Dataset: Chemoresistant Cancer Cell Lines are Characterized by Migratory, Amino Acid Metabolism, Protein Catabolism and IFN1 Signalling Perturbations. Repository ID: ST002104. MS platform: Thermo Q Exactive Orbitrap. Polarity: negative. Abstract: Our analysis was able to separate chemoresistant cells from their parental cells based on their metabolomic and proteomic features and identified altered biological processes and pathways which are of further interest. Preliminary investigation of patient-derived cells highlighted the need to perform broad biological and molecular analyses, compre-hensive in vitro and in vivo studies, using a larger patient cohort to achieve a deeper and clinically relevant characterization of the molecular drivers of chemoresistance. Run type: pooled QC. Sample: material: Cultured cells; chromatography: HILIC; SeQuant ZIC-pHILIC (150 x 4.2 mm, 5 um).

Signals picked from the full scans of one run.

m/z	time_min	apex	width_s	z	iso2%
145.935	12.70	1.1e6	15	-	-
145.093	12.70	9.1e5	7	-	-
229.790	12.70	5.5e5	29	-	-
426.808	12.70	5.3e5	10	-	-
407.656	12.71	4.2e5	11	-	-
222.098	12.73	2.2e6	15	-	-
348.106	12.73	1.1e6	9	-	-
168.077	12.73	6.2e5	13	-	-
199.134	12.73	4.8e5	21	-	-
341.171	12.77	9.3e5	10	-	-
391.153	12.80	5.7e5	15	-	-
105.019	12.82	2.3e6	12	-	-
586.177	12.82	1.1e6	10	1	-
295.083	12.82	8.0e5	9	-	-
163.039	12.82	7.2e5	15	-	-
423.059	12.82	5.7e5	11	-	-
241.988	12.82	5.5e5	12	-	-
422.053	12.82	5.3e5	12	-	-
119.050	12.82	4.4e5	14	-	-
220.059	12.82	3.7e5	10	-	-
368.895	12.82	3.7e5	7	-	-
190.093	12.83	1.8e6	13	-	-
291.091	12.83	4.0e5	12	-	-
361.140	12.85	1.2e6	10	-	-
476.625	12.85	7.6e5	110	-	-
175.061	12.85	5.9e5	18	-	-
145.072	12.85	4.3e5	7	-	-
384.125	12.86	2.0e6	12	1	-
180.050	12.86	7.9e5	13	-	-
180.040	12.86	5.6e5	15	-	-
632.402	12.86	3.7e5	11	-	-
405.103	12.88	1.6e6	13	1	-
277.965	12.88	1.1e6	15	-	-
180.079	12.88	8.4e5	12	-	-
279.962	12.88	7.8e5	16	-	-
332.135	12.88	7.1e5	10	-	-
290.088	12.89	2.5e6	15	-	-
487.305	12.89	9.0e5	21	1	41
180.097	12.89	5.5e5	11	-	-
164.038	12.91	1.5e6	15	-	-
